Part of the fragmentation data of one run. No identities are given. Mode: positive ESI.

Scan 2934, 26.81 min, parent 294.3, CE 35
BIG PEAKS, over 20%: 249.0
MID-SIZE PEAKS, 5 to 20%: 250.1

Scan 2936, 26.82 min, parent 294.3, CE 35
BIG PEAKS, over 20%: 249.0
MID-SIZE PEAKS, 5 to 20%: 250.2

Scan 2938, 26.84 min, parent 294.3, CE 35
BIG PEAKS, over 20%: 249.0
MID-SIZE PEAKS, 5 to 20%: 250.0

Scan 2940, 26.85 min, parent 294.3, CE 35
BIG PEAKS, over 20%: 249.0
MID-SIZE PEAKS, 5 to 20%: 250.1

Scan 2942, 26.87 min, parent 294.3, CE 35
BIG PEAKS, over 20%: 249.0
MID-SIZE PEAKS, 5 to 20%: 250.1

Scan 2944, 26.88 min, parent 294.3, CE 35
BIG PEAKS, over 20%: 249.1
MID-SIZE PEAKS, 5 to 20%: 250.1

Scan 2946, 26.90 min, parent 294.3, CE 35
BIG PEAKS, over 20%: 249.0
MID-SIZE PEAKS, 5 to 20%: 250.0

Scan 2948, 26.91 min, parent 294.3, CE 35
BIG PEAKS, over 20%: 249.1
MID-SIZE PEAKS, 5 to 20%: 250.1

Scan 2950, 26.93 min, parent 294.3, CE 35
BIG PEAKS, over 20%: 249.0
MID-SIZE PEAKS, 5 to 20%: 250.1

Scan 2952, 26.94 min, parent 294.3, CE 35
BIG PEAKS, over 20%: 249.0
MID-SIZE PEAKS, 5 to 20%: 250.1

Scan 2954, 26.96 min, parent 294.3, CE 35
BIG PEAKS, over 20%: 249.1
MID-SIZE PEAKS, 5 to 20%: 250.1

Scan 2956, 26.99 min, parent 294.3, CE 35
BIG PEAKS, over 20%: 249.0
MID-SIZE PEAKS, 5 to 20%: 250.0

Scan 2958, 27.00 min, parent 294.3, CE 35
BIG PEAKS, over 20%: 249.1
MID-SIZE PEAKS, 5 to 20%: 250.0

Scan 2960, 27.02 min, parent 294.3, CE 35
BIG PEAKS, over 20%: 249.0
MID-SIZE PEAKS, 5 to 20%: 250.2

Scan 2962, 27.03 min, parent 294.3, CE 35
BIG PEAKS, over 20%: 249.1
MID-SIZE PEAKS, 5 to 20%: 250.2

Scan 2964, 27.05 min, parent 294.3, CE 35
BIG PEAKS, over 20%: 249.0
MID-SIZE PEAKS, 5 to 20%: 250.1

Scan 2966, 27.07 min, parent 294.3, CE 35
BIG PEAKS, over 20%: 249.1
MID-SIZE PEAKS, 5 to 20%: 250.1

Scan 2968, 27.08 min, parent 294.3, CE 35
BIG PEAKS, over 20%: 249.0
MID-SIZE PEAKS, 5 to 20%: 250.0

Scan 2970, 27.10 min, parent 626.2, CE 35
BIG PEAKS, over 20%: 578.1 / 608.1
MID-SIZE PEAKS, 5 to 20%: 579.2 / 596.1 / 609.1

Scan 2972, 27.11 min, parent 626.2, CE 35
BIG PEAKS, over 20%: 578.1 / 608.1
MID-SIZE PEAKS, 5 to 20%: 579.2 / 596.0 / 609.1

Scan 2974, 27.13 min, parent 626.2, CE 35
BIG PEAKS, over 20%: 578.1 / 608.1
MID-SIZE PEAKS, 5 to 20%: 579.2 / 596.1 / 609.1
SMALL PEAKS, up to 5%: 590.1

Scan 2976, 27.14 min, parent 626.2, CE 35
BIG PEAKS, over 20%: 578.2 / 608.1
MID-SIZE PEAKS, 5 to 20%: 579.2 / 596.0 / 609.0
SMALL PEAKS, up to 5%: 341.0

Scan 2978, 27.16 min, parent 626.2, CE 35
BIG PEAKS, over 20%: 578.1 / 608.1
MID-SIZE PEAKS, 5 to 20%: 579.1 / 596.0 / 609.0
SMALL PEAKS, up to 5%: 311.0

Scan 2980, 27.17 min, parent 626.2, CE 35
BIG PEAKS, over 20%: 578.1 / 608.0
MID-SIZE PEAKS, 5 to 20%: 579.2 / 596.1 / 609.1

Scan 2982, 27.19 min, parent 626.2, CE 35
BIG PEAKS, over 20%: 578.1 / 608.1
MID-SIZE PEAKS, 5 to 20%: 311.1 / 579.2 / 596.0 / 609.0
SMALL PEAKS, up to 5%: 341.0 / 590.2

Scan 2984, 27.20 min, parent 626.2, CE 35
BIG PEAKS, over 20%: 578.1 / 608.1
MID-SIZE PEAKS, 5 to 20%: 579.1 / 596.1 / 609.1
SMALL PEAKS, up to 5%: 341.0 / 590.2

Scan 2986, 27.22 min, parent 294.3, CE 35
BIG PEAKS, over 20%: 249.0
MID-SIZE PEAKS, 5 to 20%: 250.1

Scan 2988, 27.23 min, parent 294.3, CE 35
BIG PEAKS, over 20%: 249.0
MID-SIZE PEAKS, 5 to 20%: 250.1

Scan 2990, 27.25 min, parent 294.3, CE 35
BIG PEAKS, over 20%: 249.1
MID-SIZE PEAKS, 5 to 20%: 250.1

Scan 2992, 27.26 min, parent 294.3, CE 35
BIG PEAKS, over 20%: 249.0
MID-SIZE PEAKS, 5 to 20%: 250.1

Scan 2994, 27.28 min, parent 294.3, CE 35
BIG PEAKS, over 20%: 249.1
MID-SIZE PEAKS, 5 to 20%: 250.1

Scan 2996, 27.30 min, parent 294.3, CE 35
BIG PEAKS, over 20%: 249.1
MID-SIZE PEAKS, 5 to 20%: 250.2

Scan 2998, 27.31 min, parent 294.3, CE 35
BIG PEAKS, over 20%: 249.1
MID-SIZE PEAKS, 5 to 20%: 250.1

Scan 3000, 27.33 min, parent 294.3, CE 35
BIG PEAKS, over 20%: 249.0
MID-SIZE PEAKS, 5 to 20%: 250.1

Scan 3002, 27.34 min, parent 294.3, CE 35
BIG PEAKS, over 20%: 249.0
MID-SIZE PEAKS, 5 to 20%: 250.0

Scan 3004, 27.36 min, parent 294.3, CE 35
BIG PEAKS, over 20%: 249.1
MID-SIZE PEAKS, 5 to 20%: 250.0

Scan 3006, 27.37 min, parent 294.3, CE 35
BIG PEAKS, over 20%: 249.0
MID-SIZE PEAKS, 5 to 20%: 250.1

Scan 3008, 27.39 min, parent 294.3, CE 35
BIG PEAKS, over 20%: 249.0
MID-SIZE PEAKS, 5 to 20%: 250.1

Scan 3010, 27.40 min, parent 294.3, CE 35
BIG PEAKS, over 20%: 249.0
MID-SIZE PEAKS, 5 to 20%: 250.1

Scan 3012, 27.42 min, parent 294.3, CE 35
BIG PEAKS, over 20%: 249.0
MID-SIZE PEAKS, 5 to 20%: 250.1

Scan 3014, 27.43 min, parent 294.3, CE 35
BIG PEAKS, over 20%: 249.1
MID-SIZE PEAKS, 5 to 20%: 250.1

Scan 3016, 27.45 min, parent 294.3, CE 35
BIG PEAKS, over 20%: 249.0
MID-SIZE PEAKS, 5 to 20%: 250.1

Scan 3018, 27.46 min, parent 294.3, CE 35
BIG PEAKS, over 20%: 249.1
MID-SIZE PEAKS, 5 to 20%: 250.1

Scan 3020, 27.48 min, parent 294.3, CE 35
BIG PEAKS, over 20%: 249.0
MID-SIZE PEAKS, 5 to 20%: 250.0

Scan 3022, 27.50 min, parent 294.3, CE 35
BIG PEAKS, over 20%: 249.0
MID-SIZE PEAKS, 5 to 20%: 250.1

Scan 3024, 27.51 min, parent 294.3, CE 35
BIG PEAKS, over 20%: 249.1
MID-SIZE PEAKS, 5 to 20%: 250.1

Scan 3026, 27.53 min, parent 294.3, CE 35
BIG PEAKS, over 20%: 249.0
MID-SIZE PEAKS, 5 to 20%: 250.1

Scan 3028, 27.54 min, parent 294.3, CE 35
BIG PEAKS, over 20%: 249.1
MID-SIZE PEAKS, 5 to 20%: 250.0

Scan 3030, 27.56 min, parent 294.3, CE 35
BIG PEAKS, over 20%: 249.0
MID-SIZE PEAKS, 5 to 20%: 250.0

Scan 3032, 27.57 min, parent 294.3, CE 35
BIG PEAKS, over 20%: 249.0
MID-SIZE PEAKS, 5 to 20%: 250.1

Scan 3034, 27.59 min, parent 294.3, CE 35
BIG PEAKS, over 20%: 249.1
MID-SIZE PEAKS, 5 to 20%: 250.1

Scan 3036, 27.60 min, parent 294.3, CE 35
BIG PEAKS, over 20%: 249.1
MID-SIZE PEAKS, 5 to 20%: 250.1

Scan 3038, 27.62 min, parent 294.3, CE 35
BIG PEAKS, over 20%: 249.1
MID-SIZE PEAKS, 5 to 20%: 250.1

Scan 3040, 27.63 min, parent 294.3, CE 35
BIG PEAKS, over 20%: 249.1
MID-SIZE PEAKS, 5 to 20%: 250.2

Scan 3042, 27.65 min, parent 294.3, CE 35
BIG PEAKS, over 20%: 249.0
MID-SIZE PEAKS, 5 to 20%: 250.1
SMALL PEAKS, up to 5%: 173.0

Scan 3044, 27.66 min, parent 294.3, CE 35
BIG PEAKS, over 20%: 249.0
MID-SIZE PEAKS, 5 to 20%: 250.0

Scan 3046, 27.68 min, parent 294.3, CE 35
BIG PEAKS, over 20%: 249.1
MID-SIZE PEAKS, 5 to 20%: 250.2

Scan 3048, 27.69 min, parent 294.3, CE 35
BIG PEAKS, over 20%: 249.0
MID-SIZE PEAKS, 5 to 20%: 250.1

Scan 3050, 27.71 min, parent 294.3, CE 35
BIG PEAKS, over 20%: 249.1
MID-SIZE PEAKS, 5 to 20%: 250.1

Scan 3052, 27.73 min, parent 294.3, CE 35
BIG PEAKS, over 20%: 249.1
MID-SIZE PEAKS, 5 to 20%: 250.0

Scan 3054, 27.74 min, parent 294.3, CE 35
BIG PEAKS, over 20%: 249.0
MID-SIZE PEAKS, 5 to 20%: 250.1

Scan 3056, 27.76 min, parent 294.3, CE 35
BIG PEAKS, over 20%: 249.1
MID-SIZE PEAKS, 5 to 20%: 250.1
SMALL PEAKS, up to 5%: 173.0

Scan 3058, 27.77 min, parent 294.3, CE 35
BIG PEAKS, over 20%: 249.0
MID-SIZE PEAKS, 5 to 20%: 250.0
SMALL PEAKS, up to 5%: 173.0

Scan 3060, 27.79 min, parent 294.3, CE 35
BIG PEAKS, over 20%: 249.0
MID-SIZE PEAKS, 5 to 20%: 250.1

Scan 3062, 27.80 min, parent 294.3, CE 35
BIG PEAKS, over 20%: 249.1
MID-SIZE PEAKS, 5 to 20%: 250.1

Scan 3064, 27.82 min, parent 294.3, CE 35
BIG PEAKS, over 20%: 249.0
MID-SIZE PEAKS, 5 to 20%: 250.0

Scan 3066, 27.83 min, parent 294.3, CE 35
BIG PEAKS, over 20%: 249.0
MID-SIZE PEAKS, 5 to 20%: 250.1

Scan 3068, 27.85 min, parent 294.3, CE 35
BIG PEAKS, over 20%: 249.1
MID-SIZE PEAKS, 5 to 20%: 250.1

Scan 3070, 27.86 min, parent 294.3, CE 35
BIG PEAKS, over 20%: 249.1
MID-SIZE PEAKS, 5 to 20%: 250.1

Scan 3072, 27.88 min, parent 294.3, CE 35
BIG PEAKS, over 20%: 249.1
MID-SIZE PEAKS, 5 to 20%: 250.2

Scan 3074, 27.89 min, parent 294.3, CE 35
BIG PEAKS, over 20%: 249.0
MID-SIZE PEAKS, 5 to 20%: 250.1

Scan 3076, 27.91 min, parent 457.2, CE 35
BIG PEAKS, over 20%: 191.3 / 209.1 / 420.9 / 439.0
SMALL PEAKS, up to 5%: 133.1 / 395.0

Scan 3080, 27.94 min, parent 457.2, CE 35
BIG PEAKS, over 20%: 191.1 / 209.1 / 420.9 / 439.0
SMALL PEAKS, up to 5%: 133.1 / 395.1 / 403.0

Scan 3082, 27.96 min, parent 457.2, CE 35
BIG PEAKS, over 20%: 191.2 / 209.1 / 420.9 / 438.9
SMALL PEAKS, up to 5%: 133.2 / 402.9

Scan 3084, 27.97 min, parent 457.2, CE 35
BIG PEAKS, over 20%: 191.2 / 420.9 / 439.0
MID-SIZE PEAKS, 5 to 20%: 209.0
SMALL PEAKS, up to 5%: 133.1 / 403.1

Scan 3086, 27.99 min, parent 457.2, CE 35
BIG PEAKS, over 20%: 191.1 / 209.0 / 420.9 / 439.0
SMALL PEAKS, up to 5%: 133.1 / 403.1

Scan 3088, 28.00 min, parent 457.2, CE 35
BIG PEAKS, over 20%: 191.1 / 421.0 / 438.9
MID-SIZE PEAKS, 5 to 20%: 209.0
SMALL PEAKS, up to 5%: 133.0

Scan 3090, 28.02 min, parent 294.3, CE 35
BIG PEAKS, over 20%: 249.0
MID-SIZE PEAKS, 5 to 20%: 250.0

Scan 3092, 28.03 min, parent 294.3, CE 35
BIG PEAKS, over 20%: 249.1
MID-SIZE PEAKS, 5 to 20%: 250.0

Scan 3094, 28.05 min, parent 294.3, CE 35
BIG PEAKS, over 20%: 249.0
MID-SIZE PEAKS, 5 to 20%: 250.1

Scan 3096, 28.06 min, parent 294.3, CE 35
BIG PEAKS, over 20%: 249.1
MID-SIZE PEAKS, 5 to 20%: 250.1

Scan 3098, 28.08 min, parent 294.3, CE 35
BIG PEAKS, over 20%: 249.0
MID-SIZE PEAKS, 5 to 20%: 250.0

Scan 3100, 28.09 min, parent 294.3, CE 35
BIG PEAKS, over 20%: 249.0
MID-SIZE PEAKS, 5 to 20%: 250.0

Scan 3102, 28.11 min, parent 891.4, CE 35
BIG PEAKS, over 20%: 701.2 / 759.2 / 763.5 / 800.7 / 828.7 / 831.5 / 843.1 / 848.8 / 861.4 / 862.8 / 871.3 / 872.4 / 873.3 / 875.8

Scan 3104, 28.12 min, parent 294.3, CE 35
BIG PEAKS, over 20%: 249.0
MID-SIZE PEAKS, 5 to 20%: 250.1

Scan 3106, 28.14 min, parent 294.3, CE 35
BIG PEAKS, over 20%: 249.1
MID-SIZE PEAKS, 5 to 20%: 250.1

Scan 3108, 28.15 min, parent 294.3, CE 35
BIG PEAKS, over 20%: 249.0
MID-SIZE PEAKS, 5 to 20%: 250.2

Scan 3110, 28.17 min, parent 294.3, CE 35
BIG PEAKS, over 20%: 249.0
MID-SIZE PEAKS, 5 to 20%: 250.0

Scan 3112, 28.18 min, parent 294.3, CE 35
BIG PEAKS, over 20%: 249.0
MID-SIZE PEAKS, 5 to 20%: 250.2

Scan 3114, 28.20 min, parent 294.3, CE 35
BIG PEAKS, over 20%: 249.1
MID-SIZE PEAKS, 5 to 20%: 250.2

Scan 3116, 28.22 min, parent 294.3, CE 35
BIG PEAKS, over 20%: 249.0
MID-SIZE PEAKS, 5 to 20%: 250.1

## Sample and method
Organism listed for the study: Arabidopsis thaliana
Instrument: LTQ-FT (Thermo Fisher Scientific)
Run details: organism: Arabidopsis thaliana; ecotype: T87; tissue: culture cell
Study: Arabidopsis thaliana T87 culture cell metabolite analysis
Accession: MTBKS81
